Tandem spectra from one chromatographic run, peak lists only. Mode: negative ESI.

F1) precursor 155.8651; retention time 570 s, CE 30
peak_mz      height
-------------------------
57.9745      999
85.0033      276
89.0097      41
89.0232      52
108.9900     82
155.8649     498

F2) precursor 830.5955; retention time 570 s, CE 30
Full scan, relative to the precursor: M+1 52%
peak_mz      height
-------------------------
78.9578      41
158.1534     49
165.0519     40
165.1046     85
165.1516     51
281.2499     999
335.2996     48
338.8429     47
442.9864     49

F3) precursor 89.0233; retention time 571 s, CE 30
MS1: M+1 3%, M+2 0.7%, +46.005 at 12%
peak_mz      height
-------------------------
53.2682      31
56.0343      28
89.0235      999

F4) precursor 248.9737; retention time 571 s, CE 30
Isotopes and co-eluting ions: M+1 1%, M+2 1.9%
peak_mz      height
-------------------------
123.1385     275
165.0967     464
165.1482     270
222.7905     275
248.9743     999

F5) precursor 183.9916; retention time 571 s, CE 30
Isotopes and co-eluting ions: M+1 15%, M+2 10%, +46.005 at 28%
peak_mz      height
-------------------------
68.9945      890
69.9979      196
90.0086      115
112.9845     999
113.9882     833
114.9886     66
131.9869     65
165.0884     57

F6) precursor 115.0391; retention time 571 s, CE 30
peak_mz      height
-------------------------
68.9945      197
71.0127      188
71.0490      583
97.9303      206
99.9247      999
115.0391     115

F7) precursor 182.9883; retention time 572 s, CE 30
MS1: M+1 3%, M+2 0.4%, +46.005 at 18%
peak_mz      height
-------------------------
68.9946      628
112.9848     999

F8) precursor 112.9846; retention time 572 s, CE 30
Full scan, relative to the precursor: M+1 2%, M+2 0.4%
peak_mz      height
-------------------------
68.9946      999

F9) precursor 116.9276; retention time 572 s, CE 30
peak_mz      height
-------------------------
66.0086      41
73.0281      23
99.9248      257
100.9250     27
116.9277     999

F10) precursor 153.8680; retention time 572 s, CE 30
peak_mz      height
-------------------------
54.0794      28
85.0032      332
87.9994      152
103.9940     45
116.0676     36
116.9347     40
127.0255     388
153.8683     999

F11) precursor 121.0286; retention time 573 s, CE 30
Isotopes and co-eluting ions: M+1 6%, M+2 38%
peak_mz      height
-------------------------
53.0819      45
61.9871      474
93.0335      259
104.1072     55
121.0288     999

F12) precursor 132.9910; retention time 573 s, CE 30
peak_mz      height
-------------------------
68.9945      999
112.9846     326
115.9197     126

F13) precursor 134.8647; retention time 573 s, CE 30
peak_mz      height
-------------------------
65.0131      31
99.9248      194
134.8649     999

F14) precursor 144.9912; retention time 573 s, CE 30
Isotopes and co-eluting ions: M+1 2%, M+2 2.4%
peak_mz      height
-------------------------
80.9947      550
99.0806      139
115.9199     999
118.0147     73

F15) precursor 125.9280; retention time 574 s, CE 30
peak_mz      height
-------------------------
59.6801      38
67.6467      40
68.8371      47
88.3830      58
91.3660      48
94.7337      50
96.4681      43
125.9282     999

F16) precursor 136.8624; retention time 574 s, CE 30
peak_mz      height
-------------------------
66.0084      72
93.0334      138
99.9242      93
109.0508     317
136.8621     999

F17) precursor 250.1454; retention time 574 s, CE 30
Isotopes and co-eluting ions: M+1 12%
peak_mz      height
-------------------------
52.9959      47
68.9945      61
71.9850      56
112.9846     311
142.1801     69
165.1095     120
250.1457     999

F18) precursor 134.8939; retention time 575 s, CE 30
peak_mz      height
-------------------------
99.9248      32
134.8940     999

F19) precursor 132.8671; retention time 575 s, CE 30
peak_mz      height
-------------------------
68.9945      999
112.9847     353
115.9198     110
132.8671     885

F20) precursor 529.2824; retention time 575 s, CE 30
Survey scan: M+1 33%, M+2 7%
peak_mz      height
-------------------------
52.4806      143
53.4821      139
78.7602      177
79.4210      169
84.0593      177
84.1525      169
92.6289      999
165.1114     401
165.3051     182
191.5777     186
402.0393     232

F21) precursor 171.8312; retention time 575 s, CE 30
peak_mz      height
-------------------------
86.9024      66
115.9193     97
134.8646     999
136.8619     968
150.0264     71
154.9468     299
171.8313     279

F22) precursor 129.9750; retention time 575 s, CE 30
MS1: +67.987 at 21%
peak_mz      height
-------------------------
61.9871      999
92.6274      45

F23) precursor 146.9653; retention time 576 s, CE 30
peak_mz      height
-------------------------
61.9872      999

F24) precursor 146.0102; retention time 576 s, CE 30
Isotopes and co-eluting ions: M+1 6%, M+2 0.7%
peak_mz      height
-------------------------
61.9872      999

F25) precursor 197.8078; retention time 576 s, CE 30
peak_mz      height
-------------------------
61.9870      88
160.8418     377
162.8387     999
197.8079     456

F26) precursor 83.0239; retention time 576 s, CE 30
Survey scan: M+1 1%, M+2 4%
peak_mz      height
-------------------------
51.6443      25
65.2739      31
76.1562      33
83.0240      999

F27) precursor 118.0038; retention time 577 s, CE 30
peak_mz      height
-------------------------
66.0085      999
100.9250     152
118.0040     196

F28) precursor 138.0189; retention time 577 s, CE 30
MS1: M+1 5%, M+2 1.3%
peak_mz      height
-------------------------
84.1063      59
89.0617      63
96.9591      254
108.0209     410
138.0192     999

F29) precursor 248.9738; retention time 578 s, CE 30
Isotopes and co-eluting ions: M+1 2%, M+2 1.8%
peak_mz      height
-------------------------
79.0031      476
112.9848     572
165.1031     707
248.9742     999

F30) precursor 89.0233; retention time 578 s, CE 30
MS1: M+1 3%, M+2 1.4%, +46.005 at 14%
peak_mz      height
-------------------------
60.8918      33
64.2611      29
71.7018      38
78.5880      30
89.0233      999

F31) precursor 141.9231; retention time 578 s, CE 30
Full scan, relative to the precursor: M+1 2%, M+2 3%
peak_mz      height
-------------------------
99.9248      999
109.9329     81
141.9234     47

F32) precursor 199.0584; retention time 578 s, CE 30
peak_mz      height
-------------------------
61.9871      999
136.8621     47
162.8386     568
164.8357     546
165.1086     50
186.8313     43

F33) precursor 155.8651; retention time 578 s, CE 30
peak_mz      height
-------------------------
57.9744      999
85.0034      301
89.0232      50
92.8803      43
108.9901     44
119.8394     45
123.1395     46
155.8651     553

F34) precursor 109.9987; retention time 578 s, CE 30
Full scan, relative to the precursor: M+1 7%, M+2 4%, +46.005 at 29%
peak_mz      height
-------------------------
53.2026      68
53.5345      63
69.5322      72
81.8085      89
109.9989     999

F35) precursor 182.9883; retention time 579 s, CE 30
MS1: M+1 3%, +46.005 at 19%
peak_mz      height
-------------------------
68.9946      530
112.9847     999

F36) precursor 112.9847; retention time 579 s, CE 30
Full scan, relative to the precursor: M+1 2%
peak_mz      height
-------------------------
68.9946      999

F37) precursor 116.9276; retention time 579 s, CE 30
peak_mz      height
-------------------------
66.0086      56
73.0283      21
99.9248      242
100.9250     27
116.9277     999

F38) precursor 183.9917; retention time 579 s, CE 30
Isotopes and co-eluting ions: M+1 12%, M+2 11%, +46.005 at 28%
peak_mz      height
-------------------------
52.9516      45
65.0001      41
68.9945      905
69.9979      231
70.9760      50
72.0256      44
98.1194      50
112.9846     999
113.9881     859
114.9899     68
165.1116     94
165.1583     52

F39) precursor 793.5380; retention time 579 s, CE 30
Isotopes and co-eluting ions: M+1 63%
peak_mz      height
-------------------------
61.9872      999
85.8816      56
119.8561     52
163.9428     52
165.1091     107
165.1560     66
255.2332     65
432.0977     84
478.9491     59
537.8315     61
770.2376     76
776.8855     61

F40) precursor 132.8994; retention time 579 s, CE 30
peak_mz      height
-------------------------
68.9945      999
112.9848     347
115.9198     140
132.8994     362

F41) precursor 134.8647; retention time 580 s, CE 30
peak_mz      height
-------------------------
99.9249      209
134.8649     999

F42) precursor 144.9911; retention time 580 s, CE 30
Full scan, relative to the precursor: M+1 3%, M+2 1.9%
peak_mz      height
-------------------------
80.9946      675
99.0806      102
101.0597     77
115.9199     999
118.0151     90
144.9916     75

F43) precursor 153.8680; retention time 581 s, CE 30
peak_mz      height
-------------------------
82.1149      54
85.0032      361
87.9993      215
127.0251     484
131.9473     49
140.8589     50
153.8681     999

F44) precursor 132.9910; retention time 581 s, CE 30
peak_mz      height
-------------------------
68.9945      999
112.9847     261
115.9198     141

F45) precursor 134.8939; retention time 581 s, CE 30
peak_mz      height
-------------------------
65.0133      5
99.9247      29
134.8939     999

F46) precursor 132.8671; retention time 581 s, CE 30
peak_mz      height
-------------------------
68.9946      999
112.9849     271
115.9197     154
132.8672     968

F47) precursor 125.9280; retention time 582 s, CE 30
peak_mz      height
-------------------------
65.9296      36
78.0990      36
125.9281     999

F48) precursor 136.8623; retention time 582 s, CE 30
peak_mz      height
-------------------------
66.0084      56
93.0333      77
99.9247      134
108.0210     70
109.0507     236
136.8620     999

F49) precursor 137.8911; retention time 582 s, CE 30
peak_mz      height
-------------------------
96.9590      123
97.9252      71
108.0207     610
137.8911     999

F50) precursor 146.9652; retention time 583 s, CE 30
peak_mz      height
-------------------------
61.9871      999

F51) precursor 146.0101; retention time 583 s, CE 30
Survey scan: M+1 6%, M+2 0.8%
peak_mz      height
-------------------------
61.9872      999

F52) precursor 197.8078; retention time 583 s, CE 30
peak_mz      height
-------------------------
61.9870      158
160.8414     307
162.8387     999
197.8081     504

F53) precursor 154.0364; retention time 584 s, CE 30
peak_mz      height
-------------------------
68.9945      109
74.9808      82
80.0434      79
85.0032      940
87.9994      471
92.8724      92
127.0254     999

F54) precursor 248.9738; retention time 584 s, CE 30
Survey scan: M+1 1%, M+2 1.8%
peak_mz      height
-------------------------
93.0075      195
112.9843     221
165.1068     383
174.9633     197
248.9742     999

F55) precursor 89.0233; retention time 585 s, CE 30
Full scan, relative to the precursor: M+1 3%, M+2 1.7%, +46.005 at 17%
peak_mz      height
-------------------------
53.2511      34
53.2545      32
54.1467      37
55.8938      31
59.7996      35
63.0286      36
73.3936      38
89.0232      999

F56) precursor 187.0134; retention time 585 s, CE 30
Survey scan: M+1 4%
peak_mz      height
-------------------------
51.0091      470
117.1145     568
120.0903     561
125.0962     999

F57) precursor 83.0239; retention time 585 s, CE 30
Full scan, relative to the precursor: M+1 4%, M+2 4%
peak_mz      height
-------------------------
50.5579      22
63.7618      24
66.9579      34
77.5287      27
83.0239      999

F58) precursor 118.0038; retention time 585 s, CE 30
peak_mz      height
-------------------------
66.0086      999
100.9249     150
118.0038     138

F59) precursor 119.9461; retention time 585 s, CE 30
peak_mz      height
-------------------------
61.9872      999

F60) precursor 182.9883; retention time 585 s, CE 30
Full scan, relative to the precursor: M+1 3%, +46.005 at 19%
peak_mz      height
-------------------------
68.9946      572
112.9847     999

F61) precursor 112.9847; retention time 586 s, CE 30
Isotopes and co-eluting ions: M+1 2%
peak_mz      height
-------------------------
68.9946      999
112.9848     40

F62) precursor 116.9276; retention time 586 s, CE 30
peak_mz      height
-------------------------
66.0086      55
90.0085      23
99.9248      260
100.9250     27
116.9277     999

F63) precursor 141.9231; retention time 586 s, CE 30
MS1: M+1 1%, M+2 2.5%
peak_mz      height
-------------------------
99.9248      999
100.9249     45
109.9329     93
141.9232     46

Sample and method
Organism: Homo sapiens
Mass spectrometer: Thermo Q Exactive Orbitrap
Sample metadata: strain: 5637 bladder cancer cell line; method: negative mode, reversed phase; time: 24 h; material: cultured cells; treatment: Hypoxia plus glucose restriction; sample source: 5637 cells
Dataset: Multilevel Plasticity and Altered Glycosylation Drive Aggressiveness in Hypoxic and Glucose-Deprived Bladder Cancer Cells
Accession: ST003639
